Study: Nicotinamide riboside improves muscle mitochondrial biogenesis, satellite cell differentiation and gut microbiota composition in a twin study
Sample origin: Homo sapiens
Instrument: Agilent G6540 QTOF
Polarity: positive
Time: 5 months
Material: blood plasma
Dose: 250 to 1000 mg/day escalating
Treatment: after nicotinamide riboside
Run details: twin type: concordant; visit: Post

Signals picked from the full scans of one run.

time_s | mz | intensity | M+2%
282 | 245.137 | 4.5e2 | -
282 | 1179.259 | 3.8e2 | -
282 | 1586.690 | 1.8e3 | -
282 | 1280.746 | 1.0e3 | -
282 | 1553.203 | 5.1e2 | -
283 | 304.102 | 1.3e3 | -
283 | 399.306 | 1.2e3 | -
283 | 771.849 | 9.2e2 | -
283 | 487.358 | 7.7e2 | -
283 | 1383.226 | 6.0e2 | -
283 | 473.343 | 5.6e2 | -
283 | 385.291 | 4.9e2 | -
283 | 102.228 | 4.5e2 | -
284 | 940.820 | 1.2e3 | -
284 | 1043.797 | 9.7e2 | -
284 | 1384.726 | 4.1e2 | -
284 | 1519.706 | 6.7e2 | -
284 | 429.317 | 6.3e2 | -
285 | 140.068 | 1.8e3 | -
285 | 1077.288 | 6.2e2 | -
285 | 840.838 | 4.9e2 | -
285 | 444.334 | 4.4e2 | -
285 | 772.849 | 4.1e2 | -
285 | 55.076 | 3.9e2 | -
285 | 217.105 | 1.4e3 | -
285 | 1212.762 | 1.2e3 | -
285 | 457.348 | 8.6e2 | -
285 | 1587.196 | 6.8e2 | -
285 | 413.322 | 5.8e2 | -
285 | 907.321 | 4.9e2 | -
285 | 1044.800 | 4.9e2 | -
286 | 1008.802 | 1.3e3 | -
286 | 872.828 | 1.2e3 | -
286 | 1179.275 | 6.7e2 | -
286 | 736.857 | 6.0e2 | -
287 | 1076.786 | 1.5e3 | -
287 | 1416.723 | 1.3e3 | -
287 | 443.332 | 1.3e3 | -
287 | 1348.736 | 1.2e3 | -
287 | 940.811 | 1.1e3 | -
287 | 1552.695 | 9.2e2 | -
287 | 1043.301 | 7.2e2 | -
287 | 1145.277 | 6.9e2 | -
287 | 1213.262 | 6.3e2 | -
287 | 1519.206 | 6.0e2 | -
287 | 1485.208 | 6.0e2 | -
287 | 1281.252 | 5.5e2 | -
287 | 54.923 | 5.3e2 | -
287 | 77.069 | 5.0e2 | -
287 | 1112.783 | 4.8e2 | -
287 | 1248.757 | 4.1e2 | -
287 | 1144.775 | 1.4e3 | -
287 | 355.280 | 9.6e2 | -
287 | 975.809 | 9.3e2 | -
287 | 1111.282 | 6.8e2 | -
287 | 259.151 | 6.3e2 | -
287 | 1349.234 | 6.2e2 | -
287 | 1417.221 | 5.7e2 | -
287 | 215.125 | 5.6e2 | -
287 | 941.320 | 5.4e2 | -
287 | 1247.257 | 5.3e2 | -
287 | 1588.690 | 4.7e2 | -
287 | 317.190 | 3.9e2 | -
288 | 288.288 | 9.3e2 | -
288 | 907.824 | 9.1e2 | -
288 | 1451.221 | 6.4e2 | -
288 | 311.252 | 4.2e2 | -
288 | 839.835 | 1.2e3 | -
288 | 250.177 | 1.0e3 | -
288 | 212.141 | 5.1e2 | -
288 | 704.864 | 3.7e2 | -
289 | 132.102 | 1.4e3 | -
289 | 584.471 | 5.8e2 | -
289 | 1356.733 | 4.0e2 | -
290 | 424.364 | 1.2e3 | -
290 | 540.444 | 9.8e2 | -
290 | 123.055 | 5.1e2 | -
290 | 472.899 | 4.8e2 | -
290 | 1016.798 | 4.3e2 | -
290 | 251.181 | 3.9e2 | -
290 | 173.079 | 1.7e3 | -
290 | 608.875 | 1.5e3 | -
290 | 483.406 | 9.4e2 | -
290 | 964.777 | 8.8e2 | -
290 | 880.820 | 5.6e2 | -
290 | 1220.757 | 5.3e2 | -
290 | 1304.717 | 5.2e2 | -
290 | 744.848 | 4.3e2 | -
290 | 138.054 | 4.0e2 | -
290 | 1034.763 | 3.9e2 | -
290 | 702.537 | 3.7e2 | -
291 | 496.418 | 1.3e3 | -
291 | 1100.754 | 7.2e2 | -
291 | 948.809 | 6.2e2 | -
291 | 1168.741 | 6.1e2 | -
291 | 199.130 | 6.0e2 | -
291 | 1236.725 | 5.7e2 | -
291 | 145.985 | 5.0e2 | -
291 | 1508.675 | 4.8e2 | -
291 | 1372.702 | 4.6e2 | -
